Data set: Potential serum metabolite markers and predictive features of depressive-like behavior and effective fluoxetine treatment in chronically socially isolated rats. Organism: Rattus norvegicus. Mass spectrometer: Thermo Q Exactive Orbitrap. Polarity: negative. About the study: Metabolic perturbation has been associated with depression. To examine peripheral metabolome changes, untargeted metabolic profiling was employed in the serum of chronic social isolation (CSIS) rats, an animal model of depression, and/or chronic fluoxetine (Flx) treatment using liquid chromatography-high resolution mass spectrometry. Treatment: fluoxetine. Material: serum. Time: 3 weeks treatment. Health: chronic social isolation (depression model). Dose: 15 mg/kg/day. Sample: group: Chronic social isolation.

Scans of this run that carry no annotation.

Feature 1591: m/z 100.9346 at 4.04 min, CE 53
100.934 100.0
66.838 62.2
71.804 52.4

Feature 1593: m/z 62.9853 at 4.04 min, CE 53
62.985 100.0
61.455 1.4

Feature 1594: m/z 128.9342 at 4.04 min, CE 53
84.944 100.0
56.997 75.9
83.355 72.7
57.725 67.3
66.796 62.5
61.817 60.4
53.697 55.5

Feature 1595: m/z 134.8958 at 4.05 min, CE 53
134.896 100.0
99.927 55.6
89.025 22.7

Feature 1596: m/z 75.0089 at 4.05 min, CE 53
75.009 100.0
72.433 22.8
59.395 19.4
55.496 18.8
63.990 18.0

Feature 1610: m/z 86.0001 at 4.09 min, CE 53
86.000 100.0
65.202 16.1
77.232 15.9

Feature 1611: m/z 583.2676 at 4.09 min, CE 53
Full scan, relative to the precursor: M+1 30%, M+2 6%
79.958 100.0
498.290 77.2
583.262 30.6
80.966 18.3
275.085 15.4
403.864 14.9
52.014 10.0

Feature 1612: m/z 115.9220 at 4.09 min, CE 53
99.927 100.0
115.923 47.8
100.006 45.5
78.709 39.2
55.248 35.9
65.473 35.3
50.633 33.1

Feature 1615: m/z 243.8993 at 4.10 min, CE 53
61.988 100.0
99.927 26.1
91.072 19.4
95.058 18.4
91.977 18.0

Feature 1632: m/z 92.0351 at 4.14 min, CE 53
92.035 100.0
80.175 14.1
85.265 14.0
56.020 12.0

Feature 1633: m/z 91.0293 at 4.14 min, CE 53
91.029 100.0
86.359 18.2
85.001 17.4

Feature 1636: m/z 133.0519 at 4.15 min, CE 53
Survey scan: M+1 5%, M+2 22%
133.052 100.0
72.993 26.7
62.067 26.0

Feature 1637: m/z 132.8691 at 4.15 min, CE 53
132.870 100.0
91.977 21.0
72.993 20.7
71.014 20.6
75.009 19.0
79.095 16.2
50.068 15.9

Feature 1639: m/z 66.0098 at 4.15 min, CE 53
66.010 100.0
59.490 4.4
59.785 3.5
56.165 3.5

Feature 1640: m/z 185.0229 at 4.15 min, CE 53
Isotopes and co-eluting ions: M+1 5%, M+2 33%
108.945 100.0
132.945 93.7
140.593 87.1
95.769 86.8
100.872 83.4
51.231 70.6
55.442 68.5
50.377 64.8

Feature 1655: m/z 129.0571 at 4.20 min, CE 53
85.030 100.0
101.025 49.4
78.995 43.1
118.056 41.2

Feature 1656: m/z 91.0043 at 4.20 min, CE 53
77.913 100.0
56.058 91.8

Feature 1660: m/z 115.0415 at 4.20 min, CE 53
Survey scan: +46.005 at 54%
50.517 100.0
71.553 98.7
50.714 84.7

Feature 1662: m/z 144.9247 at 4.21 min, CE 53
91.413 100.0
81.021 97.8
62.069 94.4
56.742 85.1
60.103 77.0
80.574 75.1

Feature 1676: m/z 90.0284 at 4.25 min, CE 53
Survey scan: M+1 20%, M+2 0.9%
90.029 100.0

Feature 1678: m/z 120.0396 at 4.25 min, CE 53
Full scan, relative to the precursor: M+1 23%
120.040 100.0
61.988 74.2
91.977 43.2
86.902 27.7

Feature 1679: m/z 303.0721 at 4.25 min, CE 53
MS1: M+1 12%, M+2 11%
91.972 100.0
91.977 85.8
59.014 49.5
54.085 38.5
52.042 37.5

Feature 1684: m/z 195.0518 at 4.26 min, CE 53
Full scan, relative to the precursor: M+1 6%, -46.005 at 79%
88.973 100.0
173.933 93.3
161.911 90.5
57.084 79.2

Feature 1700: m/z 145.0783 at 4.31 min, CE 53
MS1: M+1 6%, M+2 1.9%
145.078 100.0
140.142 12.1
88.112 11.8
137.178 11.3
61.980 10.4

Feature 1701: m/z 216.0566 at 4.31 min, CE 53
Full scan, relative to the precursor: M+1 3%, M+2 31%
216.057 100.0
114.026 93.5
110.022 17.1
101.025 16.6
147.002 16.1
120.147 15.5

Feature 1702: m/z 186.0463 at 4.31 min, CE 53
114.026 100.0
186.047 83.6
145.427 13.9
59.720 12.5
128.549 12.3
133.449 11.9
136.318 11.9
81.172 11.7
65.137 11.2

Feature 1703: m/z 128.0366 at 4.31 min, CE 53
128.037 100.0
65.062 26.2
74.671 23.1
63.329 21.7
52.648 19.2

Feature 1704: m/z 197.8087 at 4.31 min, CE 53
162.840 100.0
111.800 55.2
86.498 49.2
89.453 47.9
101.247 43.2
65.294 38.5
67.205 38.2
56.240 38.0
52.938 36.8

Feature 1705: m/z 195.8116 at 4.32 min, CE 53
160.843 100.0
175.147 24.2
130.180 23.0
79.501 22.0
65.146 21.2
67.509 21.0
85.440 20.8

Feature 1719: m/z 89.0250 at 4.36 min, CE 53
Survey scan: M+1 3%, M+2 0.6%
89.025 100.0
71.014 2.3
87.010 2.3

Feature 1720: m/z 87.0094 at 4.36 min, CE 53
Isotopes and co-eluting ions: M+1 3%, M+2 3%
87.009 100.0
59.014 12.4
72.312 10.6
67.214 10.2
53.403 9.4
52.446 7.5

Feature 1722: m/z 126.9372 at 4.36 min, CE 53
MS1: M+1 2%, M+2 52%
82.947 100.0
91.974 87.1
77.092 54.2
75.075 49.5
63.026 49.3
98.061 46.1

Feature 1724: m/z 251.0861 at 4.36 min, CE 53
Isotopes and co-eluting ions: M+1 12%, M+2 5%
145.078 100.0
91.976 59.6
233.224 54.5
111.875 50.8
130.906 49.1

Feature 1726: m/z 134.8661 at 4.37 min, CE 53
134.867 100.0
99.927 65.8
96.946 18.2
128.874 18.1

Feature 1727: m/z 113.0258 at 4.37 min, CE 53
68.996 100.0
95.525 8.6
100.733 8.1
95.274 7.9
56.498 7.1
65.713 7.1
58.012 7.1
56.424 6.8

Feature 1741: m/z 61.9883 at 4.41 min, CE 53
61.988 100.0

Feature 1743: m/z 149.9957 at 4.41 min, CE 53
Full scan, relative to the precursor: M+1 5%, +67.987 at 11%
149.996 100.0
78.276 62.5
106.006 59.4
95.590 51.2
118.309 47.2
94.074 47.1
53.266 41.8
67.648 40.3
52.409 38.1

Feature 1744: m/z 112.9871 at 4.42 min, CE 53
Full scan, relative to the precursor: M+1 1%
68.996 100.0
101.104 8.6
88.162 8.2
91.976 8.0
104.465 6.7
73.563 6.7

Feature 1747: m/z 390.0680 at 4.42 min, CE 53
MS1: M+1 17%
61.988 100.0
371.198 54.3
319.970 49.4
320.274 49.1
177.952 48.8
327.068 48.1
131.823 45.6
93.070 44.7

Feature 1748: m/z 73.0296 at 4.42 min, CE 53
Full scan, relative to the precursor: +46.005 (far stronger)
73.030 100.0
51.579 31.1
51.129 27.1

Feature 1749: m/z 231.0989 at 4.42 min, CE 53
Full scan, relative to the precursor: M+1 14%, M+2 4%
58.030 100.0
182.880 86.1
91.978 80.3
129.105 74.4
106.857 73.9
65.035 66.1

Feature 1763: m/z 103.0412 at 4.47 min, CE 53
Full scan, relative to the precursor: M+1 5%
57.034 100.0
103.041 81.7
59.014 64.9
73.030 59.5
94.932 29.4

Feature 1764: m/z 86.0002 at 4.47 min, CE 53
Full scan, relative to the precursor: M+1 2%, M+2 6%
86.000 100.0
79.735 16.9
62.572 15.4
58.999 14.7
65.839 14.4
65.362 13.8
58.368 13.4
56.481 12.0

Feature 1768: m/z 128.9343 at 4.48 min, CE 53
91.973 100.0
85.030 93.5
84.944 64.7
95.030 50.6

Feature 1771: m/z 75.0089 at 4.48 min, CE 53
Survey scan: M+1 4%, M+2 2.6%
75.009 100.0
69.314 20.6

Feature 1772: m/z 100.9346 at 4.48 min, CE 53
100.935 100.0
60.450 59.9
53.057 56.6
66.285 56.4
52.597 49.8
54.342 46.7
50.818 45.1

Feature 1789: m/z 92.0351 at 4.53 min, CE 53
92.036 100.0
79.269 18.7
85.707 17.5
90.314 17.1
90.214 16.4
52.273 16.0
66.207 15.1

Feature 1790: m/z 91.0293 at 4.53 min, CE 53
91.030 100.0
65.620 20.8
67.560 20.8
62.459 19.9

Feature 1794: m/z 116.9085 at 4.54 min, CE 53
99.927 100.0
73.030 60.5
82.569 21.4
50.215 18.9
84.294 16.7

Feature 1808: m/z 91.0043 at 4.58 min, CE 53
82.307 100.0
84.390 77.7

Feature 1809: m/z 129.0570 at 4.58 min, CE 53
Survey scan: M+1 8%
91.974 100.0
85.030 35.1
84.944 30.1
96.074 25.3
129.058 24.5

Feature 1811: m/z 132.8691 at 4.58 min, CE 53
132.869 100.0
117.892 37.8
75.676 35.4
61.254 32.7
57.110 30.8
62.682 30.3
63.561 29.5
54.645 28.4

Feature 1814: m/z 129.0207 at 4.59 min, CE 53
91.974 100.0
85.030 92.1
61.887 74.8
54.050 67.0
67.992 65.5
70.940 59.6

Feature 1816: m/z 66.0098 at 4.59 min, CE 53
66.010 100.0
59.336 3.3

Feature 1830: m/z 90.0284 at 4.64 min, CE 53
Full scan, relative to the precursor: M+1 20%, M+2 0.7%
90.029 100.0
88.013 4.8
70.449 4.8
60.804 4.7
66.150 4.5
63.394 4.3
58.140 4.0
80.600 3.9

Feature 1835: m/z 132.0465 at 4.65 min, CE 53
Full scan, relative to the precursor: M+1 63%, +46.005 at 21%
91.973 100.0
132.047 88.2
91.978 66.5
83.107 58.4

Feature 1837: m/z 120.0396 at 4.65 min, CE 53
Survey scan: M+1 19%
120.040 100.0
61.988 76.9
93.334 69.7
66.831 58.7
56.269 58.2
52.435 56.1

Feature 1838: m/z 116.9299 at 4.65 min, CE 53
99.927 100.0
116.930 87.6
73.030 68.8
71.050 30.3

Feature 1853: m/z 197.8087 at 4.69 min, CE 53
162.840 100.0
70.567 60.1
104.448 57.1
122.845 55.9
148.585 52.0
95.155 49.0
177.491 47.8
181.548 47.6
149.057 45.1
58.376 41.4
55.124 40.2

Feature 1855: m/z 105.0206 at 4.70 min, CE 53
105.020 100.0
72.993 36.2
75.009 33.8
97.022 30.2
91.976 29.6
87.959 26.9
